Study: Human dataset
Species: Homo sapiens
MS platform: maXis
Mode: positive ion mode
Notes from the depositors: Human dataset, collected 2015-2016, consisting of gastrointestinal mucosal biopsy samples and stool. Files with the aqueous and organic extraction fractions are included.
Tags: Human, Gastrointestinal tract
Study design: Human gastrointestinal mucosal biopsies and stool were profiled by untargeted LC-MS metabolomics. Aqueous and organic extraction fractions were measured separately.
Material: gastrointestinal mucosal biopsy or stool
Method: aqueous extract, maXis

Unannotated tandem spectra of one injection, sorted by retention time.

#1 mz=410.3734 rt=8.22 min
peaks <- data.frame(mass = c(135.118, 163.146, 189.159, 198.186, 247.245, 264.230, 315.313, 321.314, 338.342, 341.225, 348.320, 361.447, 367.375, 375.333, 376.319, 377.322, 386.366, 393.347),
  y = c(17, 14, 12, 17, 14, 13, 16, 31, 45, 18, 19, 13, 15, 13, 100, 35, 13, 16))

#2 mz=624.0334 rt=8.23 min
peaks <- data.frame(mass = c(393.972, 475.991, 477.991, 540.005, 558.015, 622.028),
  y = c(4, 3, 7, 14, 5, 100))

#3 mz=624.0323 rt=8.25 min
peaks <- data.frame(mass = c(475.994, 477.988, 540.005, 558.017, 622.029),
  y = c(4, 4, 15, 6, 100))

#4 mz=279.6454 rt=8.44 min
peaks <- data.frame(mass = c(104.106, 112.993, 118.921, 125.000, 130.999, 135.924, 136.931, 154.943, 156.892, 162.947, 166.067, 180.959, 181.024, 184.073, 185.959, 192.954, 199.973, 258.037),
  y = c(49, 16, 19, 48, 14, 14, 50, 19, 15, 31, 14, 40, 14, 100, 13, 33, 12, 12))

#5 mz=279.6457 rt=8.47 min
peaks <- data.frame(mass = c(85.060, 105.106, 112.991, 118.918, 124.997, 130.027, 132.032, 136.929, 139.033, 147.114, 149.043, 162.945, 180.956, 184.071, 192.953, 198.965, 210.966, 228.976),
  y = c(13, 18, 40, 36, 16, 13, 13, 51, 14, 24, 13, 72, 22, 100, 15, 22, 23, 23))

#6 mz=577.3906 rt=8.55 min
peaks <- data.frame(mass = c(102.064, 104.110, 124.998, 139.029, 177.111, 184.072, 188.093, 220.999, 227.184, 297.213, 354.391, 384.038, 396.882, 427.060, 437.200, 440.139, 546.317, 577.388),
  y = c(5, 6, 5, 6, 5, 7, 5, 5, 5, 5, 5, 5, 5, 5, 7, 5, 5, 100))

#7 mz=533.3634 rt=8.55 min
peaks <- data.frame(mass = c(277.097, 321.210, 333.085, 338.296, 351.065, 374.038, 377.657, 383.044, 387.274, 413.932, 435.010, 435.043, 436.947, 444.765, 455.116, 477.523, 505.212, 533.362),
  y = c(6, 6, 5, 6, 6, 6, 6, 10, 6, 10, 6, 5, 6, 6, 6, 5, 6, 100))

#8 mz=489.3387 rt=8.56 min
peaks <- data.frame(mass = c(233.011, 240.075, 247.098, 249.915, 251.946, 257.942, 268.145, 302.012, 305.985, 335.118, 367.958, 398.978, 401.174, 402.097, 427.863, 429.932, 480.302, 489.340),
  y = c(7, 7, 7, 7, 7, 10, 8, 7, 7, 7, 7, 7, 8, 7, 7, 8, 8, 100))

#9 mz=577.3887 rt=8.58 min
peaks <- data.frame(mass = c(102.062, 104.111, 124.085, 133.086, 159.066, 268.164, 284.136, 324.084, 338.008, 399.074, 401.116, 408.443, 413.163, 436.044, 455.541, 510.950, 549.825, 577.392),
  y = c(9, 8, 11, 12, 10, 10, 11, 9, 9, 8, 8, 8, 8, 9, 9, 9, 9, 100))

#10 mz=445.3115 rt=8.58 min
peaks <- data.frame(mass = c(159.118, 161.009, 170.954, 212.857, 212.932, 228.906, 233.108, 237.087, 278.968, 288.992, 295.877, 322.974, 324.353, 341.973, 360.234, 378.102, 384.194, 445.312),
  y = c(8, 8, 8, 8, 8, 11, 8, 7, 8, 8, 10, 7, 8, 7, 8, 8, 11, 100))

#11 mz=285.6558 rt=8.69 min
peaks <- data.frame(mass = c(104.105, 112.993, 124.999, 131.002, 136.931, 154.938, 158.041, 162.948, 166.059, 172.946, 180.958, 184.072, 192.957, 198.969, 199.972, 210.966, 240.034, 240.104),
  y = c(37, 20, 13, 12, 100, 38, 14, 57, 12, 12, 35, 76, 18, 23, 14, 29, 13, 11))

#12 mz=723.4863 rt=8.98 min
peaks <- data.frame(mass = c(195.073, 199.192, 247.953, 310.118, 336.888, 340.117, 372.653, 421.473, 463.150, 491.572, 498.751, 564.661, 592.008, 606.697, 622.038, 625.150, 645.006, 723.485),
  y = c(8, 8, 10, 8, 7, 8, 8, 8, 8, 8, 7, 10, 8, 9, 11, 8, 8, 100))

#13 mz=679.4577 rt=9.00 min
peaks <- data.frame(mass = c(129.096, 166.087, 187.085, 218.097, 306.163, 315.029, 377.042, 428.999, 505.284, 514.257, 529.515, 538.607, 549.148, 569.300, 588.670, 622.027, 656.009, 679.458),
  y = c(6, 6, 6, 6, 8, 6, 6, 6, 6, 6, 6, 6, 6, 6, 6, 11, 6, 100))

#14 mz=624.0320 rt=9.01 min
peaks <- data.frame(mass = c(393.970, 477.987, 540.005, 558.019, 622.028),
  y = c(3, 5, 13, 5, 100))

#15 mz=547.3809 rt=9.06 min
peaks <- data.frame(mass = c(125.014, 153.964, 159.000, 179.968, 184.074, 185.078, 216.994, 228.976, 441.209, 442.201, 459.208, 460.213, 477.230, 485.254, 487.273, 503.249, 545.340, 547.381),
  y = c(5, 4, 4, 5, 9, 5, 5, 5, 5, 8, 10, 4, 10, 9, 5, 5, 5, 100))

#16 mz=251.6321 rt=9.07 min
peaks <- data.frame(mass = c(102.924, 106.032, 118.920, 119.925, 136.930, 154.938, 162.886, 162.939, 172.950, 177.959, 179.911, 180.951, 189.121, 193.960, 200.935, 211.978, 224.925, 229.987),
  y = c(26, 7, 41, 9, 100, 43, 7, 8, 12, 7, 7, 8, 8, 15, 8, 8, 8, 8))

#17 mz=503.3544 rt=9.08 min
peaks <- data.frame(mass = c(102.064, 121.100, 124.925, 180.058, 184.072, 261.222, 290.944, 300.879, 321.081, 338.918, 355.302, 363.295, 365.305, 378.106, 379.279, 459.255, 498.977, 503.355),
  y = c(7, 6, 6, 8, 13, 6, 7, 6, 7, 6, 6, 6, 17, 6, 8, 12, 7, 100))

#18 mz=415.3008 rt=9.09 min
peaks <- data.frame(mass = c(123.085, 144.089, 149.023, 155.030, 167.990, 192.953, 203.780, 213.982, 251.075, 279.852, 288.109, 295.073, 295.196, 326.942, 332.155, 337.078, 375.151, 415.301),
  y = c(9, 7, 8, 7, 9, 7, 7, 7, 7, 9, 8, 7, 7, 7, 7, 8, 7, 100))

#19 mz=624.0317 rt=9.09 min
peaks <- data.frame(mass = c(477.989, 540.003, 558.013, 622.029),
  y = c(6, 14, 6, 100))

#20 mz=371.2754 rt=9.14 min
peaks <- data.frame(mass = c(101.957, 121.982, 131.000, 187.011, 202.056, 213.019, 218.915, 220.988, 228.870, 251.933, 255.013, 255.916, 271.929, 295.189, 306.877, 327.961, 344.126, 371.273),
  y = c(12, 10, 11, 12, 12, 12, 11, 14, 11, 15, 11, 11, 25, 12, 11, 22, 12, 100))

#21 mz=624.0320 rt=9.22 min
peaks <- data.frame(mass = c(455.985, 475.992, 477.986, 540.004, 558.017, 622.029),
  y = c(4, 4, 6, 12, 3, 100))

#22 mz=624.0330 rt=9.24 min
peaks <- data.frame(mass = c(393.970, 455.986, 475.991, 477.989, 540.006, 558.015, 622.029, 624.031),
  y = c(3, 4, 3, 6, 13, 6, 100, 4))

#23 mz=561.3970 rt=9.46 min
peaks <- data.frame(mass = c(123.048, 206.071, 211.092, 295.938, 314.938, 317.000, 338.673, 341.142, 343.078, 349.910, 372.692, 375.085, 387.807, 402.085, 404.019, 410.900, 557.308, 561.396),
  y = c(11, 11, 12, 12, 11, 15, 12, 14, 12, 11, 11, 11, 11, 11, 12, 12, 12, 100))

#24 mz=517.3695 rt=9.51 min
peaks <- data.frame(mass = c(100.991, 184.073, 197.032, 216.961, 233.071, 246.048, 247.139, 287.934, 310.907, 313.076, 327.929, 328.892, 355.028, 357.229, 423.006, 468.808, 483.219, 517.370),
  y = c(9, 14, 12, 8, 8, 9, 9, 9, 9, 8, 11, 9, 8, 12, 8, 8, 10, 100))

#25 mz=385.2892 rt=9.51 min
peaks <- data.frame(mass = c(131.961, 136.932, 150.953, 153.074, 221.989, 240.939, 241.143, 254.930, 261.177, 262.817, 266.904, 280.019, 298.962, 313.206, 313.935, 325.260, 331.217, 385.293),
  y = c(10, 10, 9, 9, 10, 12, 10, 15, 10, 9, 11, 13, 14, 10, 10, 10, 10, 100))

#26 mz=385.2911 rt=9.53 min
peaks <- data.frame(mass = c(105.981, 162.917, 172.935, 183.088, 209.078, 227.076, 251.131, 263.902, 273.158, 280.946, 297.972, 298.922, 300.137, 313.661, 341.234, 354.661, 357.218, 385.292),
  y = c(12, 12, 10, 12, 10, 11, 11, 10, 11, 11, 11, 14, 10, 10, 15, 10, 10, 100))

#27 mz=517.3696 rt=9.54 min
peaks <- data.frame(mass = c(105.073, 146.980, 169.026, 184.069, 210.988, 253.956, 298.935, 311.781, 336.964, 338.973, 344.957, 346.975, 349.206, 354.021, 359.116, 363.042, 482.253, 517.373),
  y = c(14, 10, 10, 14, 12, 12, 11, 11, 11, 10, 13, 10, 11, 11, 10, 11, 11, 100))

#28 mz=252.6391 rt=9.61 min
peaks <- data.frame(mass = c(118.920, 136.930, 140.921, 149.021, 153.027, 154.941, 158.924, 158.960, 162.947, 164.955, 169.962, 175.974, 178.079, 178.930, 179.103, 190.959, 196.100, 212.944),
  y = c(69, 100, 16, 13, 9, 38, 13, 10, 10, 9, 9, 13, 9, 12, 10, 16, 10, 11))

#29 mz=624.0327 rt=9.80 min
peaks <- data.frame(mass = c(393.969, 477.988, 540.006, 558.015, 622.029),
  y = c(4, 4, 13, 5, 100))

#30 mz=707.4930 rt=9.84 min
peaks <- data.frame(mass = c(133.085, 149.135, 184.072, 204.093, 227.109, 254.143, 451.180, 509.121, 510.073, 561.205, 592.511, 625.917, 638.341, 654.370, 689.045, 704.030, 705.002, 707.495),
  y = c(17, 17, 17, 17, 28, 19, 18, 17, 17, 18, 17, 17, 22, 20, 18, 17, 17, 100))

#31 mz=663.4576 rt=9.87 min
peaks <- data.frame(mass = c(152.056, 184.070, 188.101, 258.121, 278.998, 299.986, 309.277, 346.078, 354.946, 427.497, 473.435, 478.106, 510.258, 517.725, 534.041, 622.024, 653.902, 663.464),
  y = c(9, 19, 8, 9, 9, 11, 12, 9, 9, 9, 9, 10, 9, 9, 10, 11, 9, 100))

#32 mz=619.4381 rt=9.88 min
peaks <- data.frame(mass = c(184.071, 269.937, 289.947, 290.925, 309.945, 331.948, 349.966, 351.958, 353.964, 393.968, 413.977, 455.986, 457.985, 475.991, 477.989, 540.005, 558.011, 619.441),
  y = c(9, 8, 7, 11, 9, 15, 8, 14, 10, 18, 22, 22, 15, 27, 38, 100, 41, 46))

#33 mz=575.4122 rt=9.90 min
peaks <- data.frame(mass = c(131.055, 135.122, 137.055, 284.137, 328.408, 342.887, 366.391, 386.816, 391.291, 415.074, 429.094, 430.956, 453.042, 464.033, 492.932, 542.184, 571.820, 575.411),
  y = c(6, 7, 6, 6, 6, 6, 6, 6, 6, 7, 7, 6, 8, 6, 6, 6, 6, 100))

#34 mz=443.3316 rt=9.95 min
peaks <- data.frame(mass = c(136.916, 137.128, 154.932, 193.935, 249.991, 252.996, 253.953, 255.942, 265.972, 272.947, 301.114, 323.218, 325.935, 335.388, 347.980, 355.092, 359.246, 443.332),
  y = c(12, 6, 6, 7, 6, 6, 7, 6, 6, 6, 6, 6, 7, 7, 6, 6, 6, 100))

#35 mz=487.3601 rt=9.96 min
peaks <- data.frame(mass = c(95.101, 135.006, 150.946, 208.981, 234.950, 235.943, 242.958, 273.961, 287.111, 311.072, 311.125, 311.342, 331.213, 401.169, 451.221, 475.213, 483.207, 487.359),
  y = c(4, 4, 7, 4, 4, 4, 4, 4, 4, 4, 4, 4, 4, 4, 5, 5, 4, 100))

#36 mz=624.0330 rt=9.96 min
peaks <- data.frame(mass = c(455.986, 475.992, 477.987, 540.003, 558.016, 622.029),
  y = c(3, 3, 6, 16, 4, 100))

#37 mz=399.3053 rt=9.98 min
peaks <- data.frame(mass = c(115.965, 124.980, 131.975, 154.942, 158.925, 218.933, 238.997, 244.926, 282.937, 283.269, 289.049, 314.105, 316.959, 339.208, 353.952, 357.253, 373.951, 399.307),
  y = c(12, 8, 8, 12, 7, 8, 8, 8, 13, 8, 7, 8, 9, 9, 10, 8, 10, 100))

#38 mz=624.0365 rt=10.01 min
peaks <- data.frame(mass = c(455.989, 475.994, 477.990, 540.004, 558.019, 622.029),
  y = c(4, 3, 5, 12, 6, 100))

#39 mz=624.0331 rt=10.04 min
peaks <- data.frame(mass = c(393.971, 455.989, 475.993, 477.987, 540.005, 558.019, 622.029, 624.036),
  y = c(3, 3, 4, 5, 15, 5, 100, 3))

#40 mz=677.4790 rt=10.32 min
peaks <- data.frame(mass = c(184.073, 197.922, 280.156, 284.335, 293.189, 294.018, 305.084, 323.221, 323.966, 352.427, 464.651, 505.351, 556.918, 588.589, 618.832, 643.415, 675.395, 677.479),
  y = c(42, 8, 9, 12, 10, 9, 8, 9, 9, 8, 9, 10, 11, 10, 8, 9, 10, 100))

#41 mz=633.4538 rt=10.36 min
peaks <- data.frame(mass = c(120.051, 123.118, 159.113, 207.120, 208.001, 233.062, 249.038, 299.097, 308.284, 314.917, 328.077, 405.929, 435.305, 482.230, 485.121, 534.169, 582.324, 633.456),
  y = c(7, 6, 6, 6, 6, 6, 6, 6, 7, 6, 8, 6, 6, 7, 6, 7, 7, 100))

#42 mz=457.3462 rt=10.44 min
peaks <- data.frame(mass = c(119.024, 136.931, 169.025, 188.028, 212.007, 236.937, 295.201, 295.230, 295.254, 298.968, 303.928, 319.201, 331.212, 345.235, 355.092, 364.891, 416.125, 457.347),
  y = c(10, 15, 18, 11, 10, 11, 10, 9, 10, 10, 9, 10, 14, 9, 11, 10, 10, 100))

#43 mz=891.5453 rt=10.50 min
peaks <- data.frame(mass = c(162.047, 184.070, 307.299, 319.073, 341.302, 342.305, 402.788, 475.269, 484.380, 549.648, 625.957, 627.530, 628.545, 629.537, 632.570, 750.477, 882.184, 891.539),
  y = c(13, 14, 11, 11, 20, 13, 10, 10, 11, 10, 11, 24, 26, 30, 12, 11, 11, 100))

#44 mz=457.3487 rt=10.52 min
peaks <- data.frame(mass = c(93.952, 111.086, 154.945, 184.070, 192.898, 195.023, 195.964, 265.107, 289.689, 299.830, 323.085, 325.031, 334.944, 341.181, 358.872, 363.242, 443.897, 457.348),
  y = c(3, 3, 4, 3, 3, 3, 4, 4, 4, 3, 4, 4, 3, 4, 3, 3, 3, 100))

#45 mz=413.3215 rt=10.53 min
peaks <- data.frame(mass = c(128.984, 151.086, 195.995, 251.128, 253.081, 270.873, 272.934, 287.276, 295.192, 313.198, 313.234, 335.188, 337.203, 346.215, 361.047, 377.326, 397.183, 413.322),
  y = c(8, 8, 9, 8, 8, 8, 9, 9, 9, 16, 9, 9, 23, 9, 9, 10, 8, 100))

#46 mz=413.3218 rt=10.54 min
peaks <- data.frame(mass = c(113.997, 136.927, 178.169, 214.917, 231.997, 262.985, 295.182, 299.111, 307.251, 308.836, 311.175, 313.198, 319.198, 344.902, 352.880, 375.271, 376.315, 413.322),
  y = c(7, 9, 8, 7, 8, 8, 8, 9, 9, 8, 8, 8, 11, 7, 10, 8, 13, 100))

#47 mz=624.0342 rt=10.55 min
peaks <- data.frame(mass = c(393.970, 413.977, 455.988, 477.989, 540.005, 558.016, 622.029, 624.032),
  y = c(4, 3, 4, 4, 12, 5, 100, 3))

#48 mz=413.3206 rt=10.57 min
peaks <- data.frame(mass = c(97.115, 127.038, 129.980, 151.076, 156.026, 179.167, 192.889, 194.940, 217.109, 231.834, 249.258, 295.194, 331.203, 339.222, 376.317, 377.318, 378.327, 413.322),
  y = c(6, 5, 6, 6, 6, 6, 6, 6, 11, 6, 6, 6, 9, 6, 47, 11, 11, 100))

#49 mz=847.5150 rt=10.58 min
peaks <- data.frame(mass = c(104.113, 129.101, 171.113, 184.069, 228.952, 313.280, 364.135, 452.060, 493.419, 510.294, 542.185, 588.396, 589.169, 614.004, 648.569, 652.132, 661.598, 847.516),
  y = c(8, 12, 8, 8, 8, 8, 8, 9, 9, 9, 9, 8, 9, 10, 9, 8, 18, 100))

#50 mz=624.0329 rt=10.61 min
peaks <- data.frame(mass = c(393.969, 455.990, 475.992, 477.990, 540.005, 558.016, 622.029),
  y = c(4, 4, 5, 5, 15, 6, 100))

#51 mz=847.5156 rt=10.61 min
peaks <- data.frame(mass = c(107.084, 121.102, 184.076, 185.995, 207.195, 221.127, 245.075, 384.132, 513.500, 539.981, 585.224, 585.518, 645.264, 647.105, 661.634, 668.106, 727.039, 847.507),
  y = c(13, 12, 13, 13, 14, 13, 15, 12, 12, 14, 12, 12, 12, 12, 22, 12, 12, 100))

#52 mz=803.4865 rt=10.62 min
peaks <- data.frame(mass = c(121.100, 165.173, 184.072, 316.126, 321.107, 364.876, 376.315, 380.160, 392.099, 503.153, 515.527, 525.128, 601.342, 629.547, 674.242, 687.918, 785.342, 803.492),
  y = c(5, 5, 12, 6, 5, 5, 13, 6, 5, 5, 5, 5, 5, 5, 5, 5, 6, 100))

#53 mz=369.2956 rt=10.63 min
peaks <- data.frame(mass = c(139.114, 147.120, 215.046, 228.076, 228.103, 229.983, 231.912, 239.056, 251.952, 252.771, 255.977, 257.106, 281.180, 299.182, 313.080, 317.199, 359.234, 369.297),
  y = c(14, 13, 12, 13, 13, 14, 21, 12, 13, 12, 12, 12, 18, 19, 12, 17, 12, 100))

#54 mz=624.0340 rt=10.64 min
peaks <- data.frame(mass = c(393.969, 455.987, 475.992, 477.989, 540.005, 558.014, 622.029, 624.035),
  y = c(5, 4, 3, 5, 15, 4, 100, 4))

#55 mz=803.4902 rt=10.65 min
peaks <- data.frame(mass = c(123.057, 152.137, 174.057, 184.071, 315.023, 376.310, 433.161, 440.035, 442.355, 550.671, 577.551, 581.657, 601.664, 638.940, 644.344, 649.878, 681.361, 803.490),
  y = c(6, 6, 6, 27, 6, 5, 6, 6, 7, 7, 6, 5, 5, 6, 6, 5, 5, 100))

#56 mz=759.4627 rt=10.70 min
peaks <- data.frame(mass = c(125.003, 162.097, 184.073, 185.080, 186.076, 190.992, 212.175, 229.015, 264.266, 318.022, 344.197, 440.770, 490.783, 496.261, 521.759, 581.033, 587.098, 759.463),
  y = c(4, 4, 54, 6, 7, 4, 4, 5, 5, 4, 4, 4, 4, 4, 5, 4, 4, 100))

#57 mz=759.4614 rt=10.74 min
peaks <- data.frame(mass = c(124.998, 184.072, 185.072, 210.110, 327.014, 342.117, 351.953, 389.184, 430.246, 462.431, 469.818, 527.155, 553.870, 565.243, 622.023, 630.621, 728.838, 759.463),
  y = c(4, 60, 8, 5, 5, 4, 5, 4, 4, 4, 5, 4, 4, 4, 6, 4, 5, 100))

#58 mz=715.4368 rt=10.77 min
peaks <- data.frame(mass = c(126.069, 129.099, 170.094, 184.071, 302.171, 313.051, 331.721, 371.026, 444.060, 463.035, 491.264, 553.031, 556.078, 557.665, 575.620, 577.555, 601.620, 715.437),
  y = c(6, 5, 5, 15, 6, 7, 6, 6, 7, 6, 6, 6, 7, 6, 6, 6, 6, 100))

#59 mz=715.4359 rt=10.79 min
peaks <- data.frame(mass = c(186.079, 204.084, 298.165, 304.087, 307.959, 332.820, 385.268, 397.945, 515.165, 522.991, 539.186, 541.981, 557.505, 605.100, 606.345, 657.464, 699.770, 715.441),
  y = c(6, 8, 5, 5, 5, 6, 5, 5, 5, 6, 5, 5, 7, 6, 5, 6, 5, 100))

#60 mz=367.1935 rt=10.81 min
peaks <- data.frame(mass = c(105.001, 116.985, 135.008, 152.022, 168.956, 187.027, 187.082, 191.073, 243.135, 245.081, 249.085, 263.088, 277.862, 290.930, 299.196, 321.149, 324.334, 367.194),
  y = c(9, 8, 12, 10, 13, 8, 11, 12, 9, 11, 9, 9, 9, 11, 13, 8, 8, 100))
